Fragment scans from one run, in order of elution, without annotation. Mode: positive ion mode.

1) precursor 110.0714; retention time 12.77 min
40.3850; 1.00 / 41.8434; 0.81 / 62.2749; 1.00 / 65.4744; 0.91 / 67.1348; 0.90 / 71.2286; 0.92 / 77.3928; 0.93 / 81.9235; 0.91 / 83.0033; 0.90

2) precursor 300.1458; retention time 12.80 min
59.0314; 0.80 / 93.0576; 0.64 / 93.1270; 0.14 / 106.0633; 1.00 / 151.0641; 0.07 / 151.9991; 0.10 / 167.0160; 0.08 / 176.0961; 0.08 / 178.0086; 0.09 / 182.1631; 0.10 / 189.0571; 0.09 / 194.2297; 0.08 / 194.8906; 0.07 / 208.0632; 0.11 / 286.1873; 0.07

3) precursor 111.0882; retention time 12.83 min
42.0333; 1.00 / 59.8872; 0.06 / 65.8948; 0.08 / 92.9839; 0.07

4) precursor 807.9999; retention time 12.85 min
56.0178; 0.68 / 85.0308; 0.53 / 108.8930; 0.44 / 199.8206; 0.48 / 249.7162; 0.44 / 280.8390; 0.44 / 327.7155; 0.62 / 348.8415; 0.45 / 411.9267; 0.48 / 419.8805; 0.44 / 455.8347; 0.57 / 482.4061; 0.53 / 507.9031; 0.44 / 508.1387; 1.00 / 520.9175; 0.48 / 549.4752; 0.75 / 571.6098; 0.49 / 578.8992; 0.58 / 673.2713; 0.48 / 706.3374; 0.66 / 734.5808; 0.57 / 782.3161; 0.48

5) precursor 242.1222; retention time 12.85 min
70.9672; 0.09 / 87.9845; 0.08 / 93.0507; 0.13 / 99.8688; 0.09 / 106.0657; 1.00 / 126.9111; 0.10 / 131.9558; 0.09 / 153.0754; 0.08 / 223.9410; 0.11 / 236.9766; 0.15 / 238.9698; 0.09

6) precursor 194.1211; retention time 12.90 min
80.0577; 0.14 / 81.0490; 0.47 / 91.0582; 0.70 / 106.0659; 1.00 / 133.1144; 0.42 / 143.1123; 0.26 / 161.1682; 0.10 / 162.9011; 0.13

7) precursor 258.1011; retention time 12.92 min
53.0823; 0.08 / 78.0319; 0.49 / 91.0664; 0.09 / 93.0513; 0.71 / 93.0840; 0.14 / 96.9645; 0.12 / 106.0647; 1.00 / 148.0489; 0.28 / 176.0216; 0.10 / 186.0616; 0.43 / 188.8130; 0.11 / 207.1628; 0.10 / 209.0372; 0.10

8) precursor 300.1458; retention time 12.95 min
43.0228; 0.31 / 43.0580; 0.06 / 65.0940; 0.07 / 87.0624; 0.30 / 98.9876; 0.06 / 104.0687; 0.05 / 106.0643; 1.00 / 106.0924; 0.17 / 108.0736; 0.09 / 108.1279; 0.07 / 149.0377; 0.09 / 151.9969; 0.06 / 204.1887; 0.05 / 218.7640; 0.07 / 236.0934; 0.05 / 238.1014; 0.10 / 240.1171; 0.08 / 242.0609; 0.11 / 246.0006; 0.07 / 282.1306; 0.08 / 282.1655; 0.06 / 300.1458; 0.58

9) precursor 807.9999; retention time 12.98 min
154.1437; 0.08 / 169.0876; 0.08 / 184.8086; 0.07 / 186.0640; 0.07 / 195.9668; 0.08 / 199.1153; 0.09 / 252.7217; 0.08 / 263.3226; 0.12 / 295.0590; 0.11 / 310.8138; 0.07 / 343.1534; 0.08 / 392.9505; 0.07 / 460.9886; 0.08 / 527.5468; 0.07 / 551.7841; 0.08 / 563.9786; 0.19 / 603.9405; 0.10 / 624.3987; 0.09 / 630.1817; 0.07 / 637.3685; 0.07 / 703.7001; 0.13 / 807.9943; 1.00

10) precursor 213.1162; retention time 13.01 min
65.0391; 1.00 / 88.0218; 0.25 / 93.0583; 0.32 / 96.1002; 0.11 / 146.0911; 0.08 / 147.1062; 0.10 / 147.1933; 0.09 / 172.0840; 0.44 / 178.1234; 0.17 / 198.1130; 0.10

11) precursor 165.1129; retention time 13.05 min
44.0423; 1.00 / 63.0162; 0.18 / 66.0304; 0.54 / 81.0485; 0.12 / 102.8479; 0.13

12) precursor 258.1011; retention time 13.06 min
84.0820; 0.31 / 93.0550; 0.50 / 93.0945; 0.12 / 102.0165; 0.08 / 106.0630; 1.00 / 106.1172; 0.13 / 156.0828; 0.05 / 187.2317; 0.05 / 194.0529; 0.17 / 213.9763; 0.10 / 242.0624; 0.10 / 245.1998; 0.05

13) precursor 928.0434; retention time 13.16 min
63.9774; 0.11 / 128.9252; 0.12 / 187.0642; 0.12 / 190.7828; 0.11 / 233.2083; 0.15 / 270.9644; 0.13 / 302.7417; 0.12 / 367.7155; 0.17 / 381.4444; 0.10 / 386.1368; 0.10 / 394.9225; 0.11 / 438.7071; 0.11 / 442.8078; 0.10 / 472.3917; 0.12 / 516.2697; 0.15 / 621.6311; 0.14 / 737.7291; 0.11 / 800.1622; 0.15 / 808.0204; 1.00 / 828.1130; 0.12 / 893.2994; 0.11 / 908.2462; 0.10

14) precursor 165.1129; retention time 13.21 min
42.0332; 0.31 / 67.0401; 1.00 / 79.0484; 0.23 / 88.9788; 0.19 / 142.0457; 0.35

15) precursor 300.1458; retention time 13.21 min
73.9791; 0.08 / 79.0545; 0.15 / 80.0510; 0.24 / 106.0680; 1.00 / 106.1077; 0.15 / 124.0824; 0.12 / 152.0012; 0.29 / 175.8613; 0.07 / 181.0359; 0.22 / 188.0887; 0.16 / 188.1181; 0.15 / 259.1263; 0.12 / 270.1432; 0.29 / 285.0507; 0.07

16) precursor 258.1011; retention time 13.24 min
66.0908; 0.09 / 67.0413; 0.58 / 76.1090; 0.07 / 78.9564; 0.11 / 93.0556; 0.26 / 103.8578; 0.08 / 106.0631; 0.31 / 106.1001; 0.08 / 127.0514; 1.00 / 127.0929; 0.16 / 127.1613; 0.13 / 241.1063; 0.14 / 242.8742; 0.08 / 258.0999; 0.33

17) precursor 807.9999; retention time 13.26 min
54.0407; 0.05 / 80.9445; 0.20 / 80.9665; 0.06 / 87.0926; 0.08 / 94.0391; 0.04 / 138.8737; 0.05 / 164.8420; 0.05 / 182.0854; 0.17 / 230.1643; 0.05 / 363.7825; 0.06 / 385.2904; 0.07 / 491.5707; 0.05 / 524.9016; 0.05 / 583.9157; 0.09 / 683.6967; 0.06 / 686.3177; 0.10 / 703.2716; 0.05 / 713.7352; 0.05 / 738.1660; 0.05 / 751.4906; 0.05 / 760.8411; 0.04 / 807.9927; 1.00

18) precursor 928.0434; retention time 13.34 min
58.9352; 0.11 / 113.0791; 0.13 / 159.8953; 0.14 / 229.1548; 0.10 / 240.2364; 0.18 / 420.3612; 0.14 / 443.0860; 0.13 / 479.5851; 0.12 / 542.1053; 0.09 / 549.8174; 0.16 / 568.7991; 0.12 / 613.3243; 0.14 / 644.1001; 0.11 / 652.8617; 0.10 / 666.5966; 0.10 / 700.5646; 0.09 / 807.3520; 0.12 / 808.0005; 1.00 / 812.5176; 0.12 / 835.8504; 0.18 / 858.2899; 0.10 / 921.7461; 0.09

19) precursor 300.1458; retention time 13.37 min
40.9126; 0.08 / 55.9404; 0.07 / 93.0606; 0.40 / 106.0606; 1.00 / 106.0843; 0.31 / 134.9961; 0.19 / 169.8577; 0.07 / 226.9541; 0.08 / 242.8577; 0.07 / 249.1062; 0.10 / 255.9735; 0.09 / 282.9897; 0.07

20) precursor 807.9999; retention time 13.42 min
69.0531; 0.06 / 75.9640; 0.06 / 78.9924; 0.05 / 130.9816; 0.06 / 253.1421; 0.07 / 261.8893; 0.06 / 318.3324; 0.06 / 322.3625; 0.06 / 328.9029; 0.06 / 357.9668; 0.06 / 372.7003; 0.06 / 423.6678; 0.11 / 423.7392; 0.06 / 459.4362; 0.06 / 562.0388; 0.05 / 598.4091; 0.07 / 608.7104; 0.12 / 637.3671; 0.10 / 661.2694; 0.07 / 759.5758; 0.08 / 777.6978; 0.06 / 807.9935; 1.00

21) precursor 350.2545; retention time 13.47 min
86.8730; 0.08 / 87.0649; 1.00 / 115.0870; 0.16 / 145.0764; 0.24 / 160.0978; 0.07 / 214.0225; 0.08 / 217.1599; 0.11 / 225.1287; 0.28 / 244.2648; 0.10 / 295.7101; 0.13 / 307.7023; 0.12 / 324.2423; 0.09 / 340.8004; 0.08 / 343.0733; 0.07

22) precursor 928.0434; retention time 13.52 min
76.0540; 0.09 / 121.0473; 0.42 / 127.9358; 0.10 / 283.2311; 0.09 / 574.5117; 0.13 / 589.8915; 0.15 / 659.3421; 0.12 / 665.2327; 0.10 / 705.3458; 0.11 / 787.5518; 0.20 / 787.6170; 0.11 / 807.9911; 1.00 / 808.0539; 0.37 / 808.2622; 0.10 / 809.2455; 0.11 / 809.7031; 0.17 / 823.0622; 0.15 / 845.5873; 0.17 / 854.6996; 0.17 / 863.2889; 0.09 / 876.0143; 0.56 / 876.1118; 0.16

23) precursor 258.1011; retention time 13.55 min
63.9787; 0.13 / 77.0354; 0.21 / 77.0541; 0.09 / 79.0505; 1.00 / 79.0763; 0.31 / 84.1008; 0.08 / 108.0759; 0.25 / 131.0534; 0.18 / 134.0697; 0.08 / 158.8513; 0.08 / 188.1867; 0.09 / 235.9165; 0.09

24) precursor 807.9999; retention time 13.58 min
78.0304; 0.06 / 110.0111; 0.06 / 110.9348; 0.07 / 123.9714; 0.06 / 125.1188; 0.06 / 151.1345; 0.06 / 317.2057; 0.06 / 329.2682; 0.05 / 357.4343; 0.06 / 390.0631; 0.06 / 404.6732; 0.06 / 465.7238; 0.06 / 483.3891; 0.06 / 485.5532; 0.06 / 504.7501; 0.06 / 733.4202; 0.09 / 733.9859; 0.05 / 760.1794; 0.07 / 780.5662; 0.09 / 780.6168; 0.11 / 804.1234; 0.06 / 808.0079; 1.00

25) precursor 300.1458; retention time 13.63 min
66.0480; 0.19 / 93.0570; 0.43 / 93.1060; 0.05 / 102.9982; 0.07 / 103.0286; 0.08 / 106.0676; 1.00 / 125.0901; 0.11 / 135.0949; 0.05 / 137.0135; 0.16 / 141.8659; 0.07 / 147.0267; 0.13 / 168.0425; 0.12 / 196.1116; 0.05 / 199.1800; 0.05 / 221.1311; 0.06 / 228.0085; 0.05 / 272.7072; 0.05

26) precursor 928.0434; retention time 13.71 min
73.9246; 0.15 / 104.1439; 0.10 / 114.0322; 0.09 / 121.0482; 1.00 / 143.0884; 0.09 / 183.1953; 0.12 / 222.7908; 0.08 / 390.9825; 0.11 / 531.8969; 0.12 / 573.8234; 0.09 / 659.9542; 0.08 / 665.2770; 0.08 / 742.9378; 0.22 / 743.0135; 0.11 / 745.1741; 0.08 / 768.5768; 0.09 / 770.4171; 0.09 / 807.9879; 0.24 / 808.0398; 0.36 / 808.9523; 0.10 / 810.2589; 0.12 / 849.3381; 0.08

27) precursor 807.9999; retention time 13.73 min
110.0534; 0.06 / 164.8205; 0.09 / 231.8775; 0.07 / 235.2642; 0.06 / 256.8946; 0.13 / 342.2019; 0.07 / 350.0457; 0.10 / 432.5220; 0.06 / 433.4782; 0.06 / 461.7165; 0.13 / 461.7768; 0.10 / 571.4189; 0.05 / 587.4156; 0.06 / 605.2867; 0.08 / 609.3763; 0.06 / 640.2725; 0.06 / 653.8063; 0.08 / 695.2084; 0.06 / 705.7587; 0.06 / 724.0805; 0.05 / 797.5412; 0.07 / 807.9998; 1.00

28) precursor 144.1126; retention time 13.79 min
78.0535; 1.00 / 85.9680; 0.79 / 87.0282; 0.60 / 106.9300; 0.61

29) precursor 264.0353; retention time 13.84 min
52.0162; 0.08 / 68.9971; 0.08 / 79.0632; 0.15 / 92.0505; 0.29 / 92.0829; 0.09 / 93.0522; 0.57 / 93.1033; 0.16 / 106.0666; 1.00 / 111.0274; 0.50 / 112.0074; 0.37 / 132.1364; 0.12 / 163.0913; 0.28 / 167.0533; 0.20 / 187.9684; 0.09 / 193.0137; 0.35 / 194.0893; 0.09 / 216.7619; 0.17 / 246.0256; 0.66 / 247.2569; 0.10

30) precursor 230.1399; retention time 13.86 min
42.0325; 0.41 / 42.0516; 0.14 / 66.0376; 1.00 / 66.0808; 0.08 / 79.0611; 0.25 / 80.0499; 0.19 / 90.0352; 0.12 / 102.0351; 0.10 / 131.0600; 0.17 / 131.1129; 0.10 / 133.8366; 0.09 / 138.1098; 0.07 / 148.1006; 0.08 / 149.0830; 0.25 / 151.8947; 0.07 / 175.1027; 0.14 / 193.1624; 0.07 / 194.0616; 0.08 / 196.0521; 0.18

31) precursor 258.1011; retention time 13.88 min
80.0501; 0.12 / 92.0452; 0.14 / 92.0725; 0.06 / 93.0564; 0.42 / 106.0621; 1.00 / 113.0254; 0.03 / 133.0121; 0.13 / 133.0520; 0.07 / 239.7754; 0.03

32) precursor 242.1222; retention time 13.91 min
66.0488; 0.10 / 93.0575; 0.34 / 106.0644; 1.00 / 106.1253; 0.07 / 123.0649; 0.05 / 134.0371; 0.13 / 154.0540; 0.12 / 160.0906; 0.05 / 191.9111; 0.09 / 227.1363; 0.11

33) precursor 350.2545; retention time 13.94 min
59.0346; 0.63 / 75.0259; 0.11 / 76.0198; 0.13 / 87.0608; 0.33 / 115.0957; 1.00 / 132.9348; 0.28 / 163.1799; 0.09 / 171.1152; 0.28 / 217.2196; 0.10 / 252.0197; 0.09 / 311.9784; 0.09 / 341.8940; 0.09

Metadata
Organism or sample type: Rattus norvegicus
Sample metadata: group: pooled sample per diet group; method: lipidomics CSH MS/MS positive; treatment: resistant starch (high-amylose starch); material: plasma
Data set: Metabolomics Workbench ST000343 - GNPS - Modification of metabolites by gut microbiota in response to diet
Accession: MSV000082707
